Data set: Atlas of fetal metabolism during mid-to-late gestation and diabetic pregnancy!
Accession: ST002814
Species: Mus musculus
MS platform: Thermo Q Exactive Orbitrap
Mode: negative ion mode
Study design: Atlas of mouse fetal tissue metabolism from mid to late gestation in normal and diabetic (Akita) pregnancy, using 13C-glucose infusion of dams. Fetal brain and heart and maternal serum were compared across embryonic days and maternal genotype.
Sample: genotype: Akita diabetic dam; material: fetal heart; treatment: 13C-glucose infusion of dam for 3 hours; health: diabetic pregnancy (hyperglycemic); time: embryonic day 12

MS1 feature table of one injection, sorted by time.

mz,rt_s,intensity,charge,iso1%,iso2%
75.007,29,3.2e5,-,-,-
75.007,53,3.3e5,-,-,-
75.007,70,3.2e5,-,-,-
128.995,80,3.8e5,-,-,-
653.299,86,2.5e6,1,41,11
681.295,86,1.2e6,1,34,-
885.547,86,1.0e6,1,53,-
883.531,86,8.0e5,1,52,-
564.342,86,5.8e5,-,-,-
77.478,86,5.5e5,-,-,-
470.256,86,4.6e5,1,37,-
326.147,86,4.2e5,-,-,-
762.506,86,3.9e5,-,-,-
748.525,86,3.8e5,-,-,-
485.234,86,3.5e5,-,-,-
892.568,86,3.4e5,-,-,-
746.510,86,3.4e5,1,74,-
722.511,86,3.1e5,-,-,-
857.516,86,3.1e5,-,-,-
890.552,86,3.0e5,-,-,-
738.506,86,3.0e5,-,-,-
788.520,86,2.6e5,-,-,-
485.281,89,1.4e8,1,32,5
325.183,89,4.9e7,1,20,4
547.281,89,3.6e7,1,33,6
339.199,89,3.1e7,1,21,4
697.289,89,1.2e7,1,36,9
239.059,89,3.0e6,-,-,-
313.078,89,1.9e6,1,18,16
842.553,89,1.5e6,1,56,-
303.199,89,1.3e6,1,20,-
818.553,89,1.2e6,1,64,-
255.339,89,1.1e6,-,-,-
866.552,89,9.3e5,1,53,-
844.567,89,7.4e5,1,37,-
868.568,89,7.4e5,1,47,-
283.320,89,6.9e5,-,-,-
792.538,89,6.2e5,1,53,-
183.010,89,5.7e5,-,-,-
297.046,89,4.3e5,-,-,-
459.325,89,4.1e5,-,-,-
565.346,89,3.9e5,-,-,-
816.536,89,3.3e5,1,73,-
846.582,89,3.3e5,-,-,-
678.295,89,3.2e5,-,-,-
121.321,89,3.1e5,-,-,-
307.193,89,3.0e5,-,-,-
96.958,89,2.9e5,-,-,-
441.251,89,2.8e5,-,-,-
255.232,91,4.4e8,1,17,1
283.263,91,1.9e8,1,20,2
265.147,91,7.0e7,1,13,4
311.168,91,4.7e7,1,19,4
293.178,91,1.8e7,1,14,4
297.152,91,1.6e7,1,18,5
281.248,91,1.2e7,1,21,9
269.248,91,3.2e6,1,25,-
279.232,91,2.2e6,-,-,-
298.238,91,1.6e6,1,22,-
336.326,91,1.5e6,1,25,-
309.174,91,1.4e6,1,22,-
275.168,91,1.3e6,-,-,-
483.274,91,1.3e6,1,35,-
353.199,91,9.7e5,1,21,-
335.185,91,9.5e5,1,27,55
280.320,91,8.2e5,-,-,-
303.232,91,8.1e5,-,-,-
280.141,91,7.4e5,-,-,-
381.230,91,7.4e5,-,-,-
327.231,91,7.2e5,1,36,-
326.269,91,7.1e5,-,-,-
323.168,91,7.0e5,-,-,-
267.232,91,7.0e5,-,-,-
227.242,91,6.4e5,-,-,-
279.163,91,6.1e5,-,-,-
270.207,91,5.5e5,-,-,-
401.326,91,5.3e5,-,-,-
309.152,91,5.3e5,-,-,-
431.336,91,5.0e5,-,-,-
280.298,91,4.8e5,-,-,-
870.582,91,4.7e5,1,80,-
510.284,91,4.6e5,-,-,-
240.058,91,4.6e5,-,-,-
373.168,91,4.6e5,-,-,-
70.816,91,4.2e5,-,-,-
227.226,91,3.9e5,-,-,-
337.310,91,3.6e5,-,-,-
301.238,91,3.6e5,-,-,-
469.248,91,3.6e5,-,-,-
425.256,91,3.3e5,-,-,-
227.293,91,3.2e5,-,-,-
325.119,91,3.2e5,-,-,-
527.263,91,2.8e5,-,-,-
840.536,91,2.7e5,-,-,-
237.116,91,2.7e5,-,-,-
227.201,94,1.8e8,1,14,1
447.133,94,1.3e7,1,20,-
297.243,94,6.8e6,1,18,5
357.300,94,5.4e6,1,22,4
241.216,94,5.3e6,1,13,-
269.211,94,4.8e6,1,19,-
449.149,94,4.3e6,1,20,-
213.185,94,3.5e6,1,13,-
299.258,94,3.5e6,1,23,-
253.217,94,2.6e6,-,-,-
248.079,94,2.6e6,2,32,-
255.243,94,2.2e6,-,-,-
384.311,94,1.9e6,1,25,-
280.211,94,1.8e6,1,21,-
282.279,94,1.7e6,1,24,-
400.305,94,1.6e6,1,21,-
255.124,94,1.3e6,-,-,-
308.295,94,1.3e6,1,19,-
321.210,94,1.3e6,1,19,-
239.201,94,1.2e6,-,-,-
255.214,94,1.1e6,-,-,-
311.222,94,1.1e6,1,17,-
337.205,94,9.3e5,-,-,-
283.137,94,7.9e5,-,-,-
613.540,94,7.4e5,1,34,-
241.180,94,7.2e5,-,-,-
211.169,94,6.3e5,-,-,-
585.508,94,5.7e5,-,-,-
225.185,94,5.7e5,-,-,-
278.196,94,5.5e5,-,-,-
255.258,94,5.4e5,-,-,-
536.503,94,4.9e5,-,-,-
373.044,94,4.4e5,-,-,-
473.280,94,4.2e5,-,-,-
311.149,94,4.1e5,-,-,-
235.133,94,3.8e5,-,-,-
335.152,94,3.8e5,-,-,-
91.242,94,3.5e5,-,-,-
353.215,94,3.4e5,-,-,-
373.258,94,3.3e5,-,-,-
249.076,94,3.2e5,-,-,-
79.955,94,3.2e5,-,-,-
901.443,94,3.0e5,-,-,-
280.264,97,2.6e8,1,19,2
278.248,97,8.1e7,1,19,2
254.248,97,1.4e7,1,22,2
199.169,97,9.5e6,1,15,-
185.153,97,4.9e6,1,13,-
292.227,97,4.9e6,1,23,-
385.177,97,3.5e6,1,21,18
342.264,97,2.7e6,1,21,-
271.227,97,2.5e6,1,16,-
255.274,97,2.3e6,1,19,-
329.269,97,1.7e6,1,28,-
324.253,97,1.6e6,1,24,-
355.167,97,1.5e6,1,21,-
401.290,97,1.1e6,1,29,-
276.233,97,1.1e6,1,20,43
227.236,97,9.8e5,-,-,-
197.153,97,9.4e5,-,-,-
283.313,97,8.9e5,-,-,-
255.290,97,8.9e5,-,-,-
241.071,97,7.9e5,-,-,-
356.280,97,7.7e5,1,27,-
283.191,97,7.6e5,-,-,-
255.197,97,7.3e5,-,-,-
339.227,97,7.2e5,-,-,-
295.227,97,7.2e5,-,-,-
313.237,97,6.9e5,-,-,-
283.228,97,6.1e5,-,-,-
239.128,97,5.9e5,-,-,-
227.109,97,5.8e5,-,-,-
70.066,97,5.6e5,-,-,-
397.225,97,5.4e5,-,-,-
255.210,97,5.3e5,-,-,-
372.274,97,4.9e5,-,-,-
322.238,97,4.7e5,-,-,-
485.390,97,4.4e5,-,-,-
299.025,97,4.1e5,-,-,-
373.295,97,4.0e5,-,-,-
403.305,97,4.0e5,-,-,-
229.180,97,3.8e5,-,-,-
371.279,97,3.6e5,-,-,-
227.249,97,3.6e5,-,-,-
315.253,97,3.4e5,-,-,-
283.331,97,3.1e5,-,-,-
265.192,97,3.0e5,-,-,-
447.117,97,2.9e5,-,-,-
401.199,97,2.8e5,-,-,-
241.056,97,2.8e5,-,-,-
327.253,97,2.5e5,-,-,-
171.138,99,8.1e6,1,10,-
296.259,99,7.3e6,1,20,-
205.159,99,4.8e6,1,15,-
294.243,99,3.1e6,1,20,-
385.165,99,2.4e6,1,32,-
253.144,99,1.4e6,-,-,-
401.159,99,1.4e6,1,30,-
269.139,99,1.3e6,-,-,-
412.188,99,7.0e5,-,-,-
280.284,99,6.4e5,-,-,-
183.138,99,6.3e5,-,-,-
223.027,99,5.8e5,-,-,-
280.330,99,5.6e5,-,-,-
285.206,99,5.1e5,-,-,-
255.264,99,4.7e5,-,-,-
278.261,99,4.2e5,-,-,-
393.277,99,4.0e5,-,-,-
252.233,99,3.6e5,-,-,-
269.175,99,3.5e5,-,-,-
280.230,99,3.5e5,-,-,-
233.154,99,3.1e5,-,-,-
339.264,99,3.0e5,-,-,-
243.196,99,3.0e5,-,-,-
249.149,99,2.9e5,-,-,-
209.154,99,2.7e5,-,-,-
429.154,99,2.7e5,-,-,-
403.187,99,2.5e5,-,-,-
157.122,102,3.1e7,1,8,-
417.154,102,9.3e6,1,25,4
314.269,102,3.2e6,1,19,-
312.254,102,2.9e6,1,20,-
310.238,102,2.7e6,1,19,-
265.107,102,2.6e6,1,15,-
155.106,102,1.9e6,-,-,-
226.217,102,1.9e6,1,21,-
198.185,102,1.1e6,-,-,-
340.248,102,1.0e6,-,-,-
211.133,102,9.4e5,-,-,-
308.222,102,8.1e5,1,21,-
169.122,102,7.9e5,-,-,-
213.148,102,7.7e5,-,-,-
199.133,102,7.5e5,-,-,-
500.277,102,6.8e5,1,33,-
280.235,102,5.5e5,-,-,-
412.175,102,5.2e5,-,-,-
326.233,102,4.6e5,-,-,-
166.039,102,4.1e5,-,-,-
255.160,102,3.9e5,-,-,-
341.243,102,3.5e5,-,-,-
307.212,102,3.4e5,-,-,-
290.212,102,3.0e5,-,-,-
277.143,102,3.0e5,-,-,-
167.036,102,2.8e5,-,-,-
287.222,102,2.7e5,-,-,-
297.206,102,2.6e5,-,-,-
143.106,105,5.2e7,1,8,-
165.039,105,4.4e6,-,-,-
227.128,105,6.6e5,-,-,-
467.159,105,6.4e5,-,-,-
580.324,105,4.9e5,-,-,-
286.274,105,4.5e5,-,-,-
584.356,105,4.4e5,1,44,-
582.339,105,4.0e5,-,-,-
452.277,105,4.0e5,-,-,-
604.324,105,3.6e5,-,-,-
299.222,105,3.6e5,-,-,-
460.160,105,2.9e5,-,-,-
273.134,105,2.7e5,-,-,-
149.023,105,2.6e5,-,-,-
480.308,105,2.5e5,-,-,-
148.951,108,6.2e6,-,-,-
163.075,108,5.3e6,1,9,-
233.076,108,2.0e6,2,29,-
556.324,108,1.6e6,1,32,-
328.248,108,1.5e6,1,16,-
141.091,108,1.4e6,-,-,-
185.117,108,8.4e5,-,-,-
162.018,108,5.7e5,-,-,-
433.149,108,5.0e5,-,-,-
202.053,108,4.1e5,-,-,-
280.207,108,3.8e5,-,-,-
255.183,108,3.8e5,-,-,-
143.125,108,3.7e5,-,-,-
99.044,108,3.6e5,-,-,-
201.148,108,3.3e5,-,-,-
263.128,108,3.3e5,-,-,-
155.070,108,3.2e5,-,-,-
129.091,110,1.9e7,1,6,-
431.133,110,2.0e6,1,19,-
232.068,110,1.7e6,-,-,-
465.143,110,9.5e5,-,-,-
170.117,110,7.6e5,-,-,-
242.175,110,7.3e5,-,-,-
283.216,110,3.3e5,-,-,-
239.176,113,2.5e6,-,-,-
415.139,113,1.3e6,1,24,-
227.176,113,8.6e5,-,-,-
341.280,113,6.5e5,-,-,-
213.112,113,5.6e5,-,-,-
253.071,113,5.5e5,-,-,-
151.039,113,4.1e5,-,-,-
187.133,113,3.9e5,-,-,-
201.112,113,3.4e5,-,-,-
299.269,113,2.5e5,-,-,-
207.011,116,1.9e6,-,-,-
188.037,116,1.7e6,-,-,-
171.101,116,1.5e6,-,-,-
127.075,116,1.4e6,-,-,-
300.181,116,8.7e5,-,-,-
164.977,116,6.3e5,-,-,-
145.086,116,6.3e5,-,-,-
173.117,116,6.3e5,-,-,-
165.018,116,6.2e5,-,-,-
271.191,116,5.5e5,-,-,-
181.990,116,3.8e5,-,-,-
249.113,116,3.7e5,-,-,-
311.076,116,3.5e5,-,-,-
169.086,116,3.4e5,-,-,-
213.160,116,3.1e5,-,-,-
154.086,116,2.9e5,-,-,-
183.101,116,2.7e5,-,-,-
275.149,116,2.6e5,-,-,-
115.075,119,5.9e7,-,-,-
135.044,119,3.2e7,1,8,-
199.144,119,2.6e7,1,10,-
129.054,119,6.9e6,-,-,-
190.144,119,4.7e6,-,-,-
254.116,119,3.4e6,-,-,-
112.984,119,2.6e6,-,-,-
157.086,119,1.9e6,-,-,-
113.059,119,1.7e6,-,-,-
181.133,119,1.6e6,-,-,-
202.107,119,1.5e6,-,-,-
243.159,119,1.4e6,-,-,-
257.175,119,1.3e6,-,-,-
185.081,119,9.4e5,-,-,-
159.101,119,7.8e5,-,-,-
217.107,119,7.7e5,-,-,-
283.118,119,7.4e5,-,-,-
241.144,119,7.2e5,-,-,-
145.049,119,7.0e5,-,-,-
139.075,119,6.9e5,-,-,-
143.070,119,6.4e5,-,-,-
149.059,119,6.1e5,-,-,-
231.123,119,6.0e5,-,-,-
146.023,119,5.6e5,-,-,-
184.097,119,5.5e5,-,-,-
187.096,119,5.5e5,-,-,-
200.128,119,5.4e5,-,-,-
229.144,119,5.2e5,-,-,-
152.533,119,4.8e5,-,-,-
261.134,119,4.5e5,-,-,-
306.076,119,4.2e5,-,-,-
215.128,119,4.0e5,-,-,-
173.081,119,3.8e5,-,-,-
189.112,119,3.5e5,-,-,-
215.091,119,2.9e5,-,-,-
169.013,119,2.6e5,-,-,-
257.138,119,2.6e5,-,-,-
201.076,119,2.6e5,-,-,-
172.097,119,2.5e5,-,-,-
127.039,119,2.5e5,-,-,-
101.059,121,3.1e6,-,-,-
188.092,121,2.7e5,-,-,-
213.963,121,2.5e5,-,-,-
190.053,124,5.0e5,-,-,-
103.039,124,2.8e5,-,-,-
115.038,128,4.5e5,-,-,-
186.112,128,4.0e5,-,-,-
148.999,131,4.2e6,1,3,-
91.021,131,6.5e5,-,-,-
179.010,131,6.2e5,-,-,-
121.022,134,2.3e6,-,-,-
121.063,134,1.6e6,1,11,-
121.015,137,3.0e6,1,9,-
121.037,137,1.7e6,-,-,-
120.993,137,1.5e6,1,8,-
77.038,137,1.5e6,1,7,-
121.021,137,6.1e5,-,-,-
121.028,140,5.4e8,1,0,-
122.031,140,4.2e7,1,3,-
118.039,140,3.6e5,-,-,-
121.032,143,3.6e6,-,-,-
121.024,143,3.3e6,1,7,-
121.013,146,5.2e6,1,8,-
121.019,146,1.6e6,-,-,-
121.010,146,1.1e6,-,-,-
154.997,146,8.5e5,-,-,-
121.031,149,6.5e6,-,-,-
121.043,149,3.8e6,1,5,-
121.033,149,2.8e6,-,-,-
121.035,149,1.2e6,-,-,-
117.054,149,8.9e5,-,-,-
125.034,149,3.5e5,-,-,-
121.063,152,1.5e6,-,-,-
87.044,156,1.3e6,-,-,-
121.009,156,9.5e5,-,-,-
120.991,156,6.7e5,-,-,-
98.948,159,1.6e6,-,-,-
100.945,159,5.9e5,-,-,-
121.048,162,5.2e5,-,-,-
121.045,165,2.6e6,-,-,-
85.028,165,4.6e5,-,-,-
121.014,168,1.9e6,1,7,-
217.003,171,3.9e5,-,-,-
171.065,171,2.6e5,-,-,-
133.990,174,6.1e5,-,-,-
138.018,178,3.7e5,1,7,-
111.019,197,1.4e6,1,8,1
90.017,200,2.7e5,-,-,-
218.102,203,6.7e6,1,9,1
87.007,203,9.2e5,1,11,-
437.213,206,4.2e5,1,20,4
73.028,209,7.7e5,1,4,-
